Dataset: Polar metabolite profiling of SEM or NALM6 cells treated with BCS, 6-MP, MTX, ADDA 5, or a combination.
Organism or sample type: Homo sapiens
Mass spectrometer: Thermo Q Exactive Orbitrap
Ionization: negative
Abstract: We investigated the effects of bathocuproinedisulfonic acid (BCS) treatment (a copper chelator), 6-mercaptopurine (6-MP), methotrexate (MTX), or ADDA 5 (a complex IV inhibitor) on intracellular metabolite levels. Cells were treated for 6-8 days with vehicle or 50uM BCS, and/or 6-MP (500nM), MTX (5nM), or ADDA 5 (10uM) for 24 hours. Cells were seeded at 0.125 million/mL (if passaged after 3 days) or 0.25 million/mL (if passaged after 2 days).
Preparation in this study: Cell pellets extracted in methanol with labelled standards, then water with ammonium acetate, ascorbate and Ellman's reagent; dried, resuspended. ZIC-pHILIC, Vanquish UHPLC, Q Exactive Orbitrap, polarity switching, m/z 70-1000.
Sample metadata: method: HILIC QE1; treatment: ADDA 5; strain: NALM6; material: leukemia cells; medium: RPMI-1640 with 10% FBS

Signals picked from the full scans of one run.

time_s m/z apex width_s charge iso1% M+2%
173 219.041 8.1e5 13 - - -
173 209.057 7.9e5 14 - - -
173 135.971 7.8e5 5 - - -
173 179.996 7.6e5 6 - - -
173 176.039 7.2e5 14 - - -
173 244.946 7.0e5 8 - - -
173 98.025 6.4e5 61 - - -
173 139.994 6.4e5 18 - - -
173 227.021 5.9e5 4 - - -
173 212.057 5.5e5 14 - - -
173 147.020 5.3e5 14 - - -
173 277.029 5.1e5 4 - - -
173 106.736 5.0e5 6 - - -
173 383.966 4.9e5 4 - - -
173 199.025 4.9e5 10 - - -
173 84.009 4.8e5 18 - - -
173 338.100 4.8e5 6 - - -
173 409.976 4.6e5 4 - - -
173 354.053 4.6e5 8 - - -
173 237.125 4.5e5 3 - - -
173 200.002 4.5e5 10 - - -
173 301.996 4.3e5 8 - - -
175 121.030 7.1e6 14 1 5 -
175 80.965 2.5e6 11 - - -
175 135.030 2.4e6 77 - - -
175 111.009 2.3e6 6 - - -
175 83.014 2.2e6 5 - - -
175 106.041 1.4e6 5 - - -
175 153.993 1.3e6 5 - - -
175 164.018 1.2e6 6 - - -
175 197.997 1.2e6 6 - - -
175 83.025 1.1e6 45 - - -
175 181.992 9.9e5 14 - - -
175 216.933 8.2e5 5 - - -
175 144.030 7.9e5 6 - - -
175 175.025 7.8e5 22 - - -
175 137.007 5.8e5 5 - - -
175 126.020 5.4e5 43 - - -
175 168.992 5.2e5 14 - - -
175 101.025 5.2e5 61 - - -
175 170.980 5.0e5 6 - - -
176 291.957 2.5e6 6 - - -
176 353.050 1.7e6 8 - - -
176 231.955 5.9e5 6 - - -
181 106.996 7.4e6 5 - - -
181 382.948 7.3e6 3 1 11 11
181 156.959 6.4e6 5 - - -
181 291.957 5.2e6 3 - - -
181 111.994 5.0e6 5 - - -
181 185.969 4.6e6 5 - - -
181 321.985 4.5e6 3 - - -
181 154.981 3.9e6 6 - - -
181 275.980 3.8e6 3 - - -
181 340.014 2.7e6 3 - - -
181 261.959 2.6e6 3 - - -
181 108.975 2.6e6 5 - - -
181 255.233 2.5e6 3 - - -
181 92.014 2.4e6 5 - - -
181 261.967 2.4e6 3 - - -
181 430.928 2.4e6 3 - - -
181 170.010 2.3e6 6 - - -
181 144.959 2.3e6 5 - - -
181 380.057 2.0e6 3 - - -
181 490.954 1.9e6 3 - - -
181 448.920 1.7e6 3 - - -
181 229.977 1.7e6 3 - - -
181 322.981 1.6e6 3 - - -
181 410.961 1.5e6 3 - - -
181 283.265 1.5e6 3 - - -
181 233.982 1.3e6 3 - - -
181 310.003 1.3e6 3 - - -
181 198.986 1.3e6 5 - - -
181 124.987 1.3e6 5 - - -
181 151.994 1.2e6 13 - - -
181 96.960 1.2e6 6 - - -
181 293.176 1.2e6 3 1 30 -
181 266.013 1.2e6 3 - - -
181 201.982 1.1e6 6 - - -
181 414.920 1.1e6 4 - - -
181 291.009 1.0e6 3 - - -
181 167.005 1.0e6 5 - - -
181 277.962 1.0e6 6 - - -
181 436.002 9.7e5 6 - - -
181 185.987 9.3e5 18 - - -
181 361.996 9.1e5 3 - - -
181 242.982 9.0e5 3 - - -
181 231.955 8.8e5 3 - - -
181 233.972 8.7e5 6 - - -
181 351.979 8.3e5 3 - - -
181 244.946 8.1e5 4 - - -
181 227.005 8.0e5 4 - - -
181 468.018 7.8e5 4 - - -
181 272.050 7.6e5 4 - - -
181 416.948 7.3e5 4 - - -
181 242.177 7.2e5 4 - - -
181 169.008 7.2e5 6 - - -
181 278.013 7.1e5 4 - - -
181 163.051 6.5e5 5 - - -
181 78.986 6.3e5 8 - - -
181 231.974 5.6e5 5 - - -
181 335.947 5.5e5 3 - - -
181 129.031 5.4e5 10 - - -
181 426.700 5.1e5 6 - - -
181 85.030 4.7e5 6 - - -
181 184.008 4.6e5 10 - - -
185 378.989 7.3e6 5 1 16 6
185 490.882 2.5e6 3 - - -
185 397.947 2.3e6 4 - - -
185 277.944 1.8e6 6 - - -
185 430.929 1.6e6 8 - - -
185 490.954 1.5e6 6 - - -
185 383.966 1.3e6 6 - - -
185 392.987 6.3e5 6 - - -
186 291.957 4.2e6 5 - - -
186 184.979 1.1e6 6 - - -
186 335.017 8.5e5 8 - - -
186 398.979 8.2e5 5 - - -
186 448.920 6.5e5 6 - - -
186 310.003 5.6e5 5 - - -
187 293.953 5.0e5 9 - - -
187 167.989 6.7e6 21 - - -
187 382.948 6.7e6 6 1 18 -
187 260.988 6.2e6 5 - - -
187 153.007 5.9e6 22 - - -
187 94.981 5.8e6 6 - - -
187 410.961 4.4e6 5 - - -
187 290.980 4.3e6 5 1 13 -
187 113.960 3.5e6 14 - - -
187 151.964 3.1e6 8 - - -
187 321.985 3.0e6 5 1 14 12
187 141.955 2.9e6 13 - - -
187 95.014 2.7e6 5 - - -
187 261.959 2.6e6 5 1 14 14
187 244.974 2.5e6 4 - - -
187 178.992 2.5e6 16 - - -
187 151.051 2.4e6 6 - - -
187 169.988 2.3e6 8 - - -
187 170.995 2.2e6 5 - - -
187 287.997 1.8e6 5 - - -
187 340.014 1.7e6 6 - - -
187 302.967 1.6e6 5 - - -
187 261.975 1.3e6 2 - - -
187 277.976 1.2e6 4 - - -
187 125.012 1.2e6 5 - - -
187 305.971 1.1e6 4 - - -
187 151.994 9.5e5 6 - - -
187 380.057 9.4e5 8 - - -
187 277.996 8.0e5 5 - - -
187 255.063 7.6e5 8 - - -
187 307.004 7.4e5 4 - - -
187 306.967 7.0e5 5 - - -
187 237.052 5.6e5 3 - - -
187 370.036 5.0e5 3 - - -
187 335.947 4.9e5 5 - - -
187 383.976 4.7e5 5 - - -
187 307.000 4.4e5 6 - - -
189 308.960 9.5e5 4 - - -
192 396.970 4.0e6 4 - - -
192 228.013 6.4e6 3 - - -
192 230.982 4.9e6 3 - - -
192 291.957 4.4e6 5 - - -
192 123.057 3.6e6 14 - - -
192 416.947 2.9e6 4 - - -
192 335.017 2.3e6 5 - - -
192 367.007 2.0e6 3 - - -
192 398.967 1.6e6 6 - - -
192 283.265 1.1e6 5 - - -
192 230.995 1.1e6 4 - - -
192 242.005 8.6e5 10 - - -
192 291.950 8.3e5 8 - - -
195 261.661 1.0e6 6 - - -
196 261.975 2.5e6 7 - - -
196 305.979 6.0e5 6 - - -
197 155.976 6.9e6 24 - - -
197 258.000 6.6e6 5 - - -
197 186.957 6.0e6 8 - - -
197 185.965 4.8e6 10 - - -
197 290.980 4.7e6 5 - - -
197 277.944 4.5e6 5 - - -
197 167.005 4.1e6 5 - - -
197 277.976 4.1e6 4 - - -
197 108.975 4.1e6 14 - - -
197 625.950 4.0e6 4 1 22 -
197 335.017 3.9e6 3 - - -
197 641.945 3.7e6 3 - - -
197 257.956 3.4e6 6 - - -
197 309.985 3.4e6 4 - - -
197 121.041 3.3e6 16 - - -
197 126.986 3.2e6 16 - - -
197 340.954 2.9e6 5 - - -
197 128.964 2.8e6 10 - - -
197 84.975 2.6e6 8 - - -
197 261.959 2.5e6 3 - - -
197 95.014 2.4e6 17 - - -
197 138.980 2.3e6 5 - - -
197 98.991 2.2e6 8 - - -
197 258.012 2.2e6 5 - - -
197 111.986 2.1e6 21 - - -
197 492.933 1.7e6 3 - - -
197 80.965 1.6e6 10 - - -
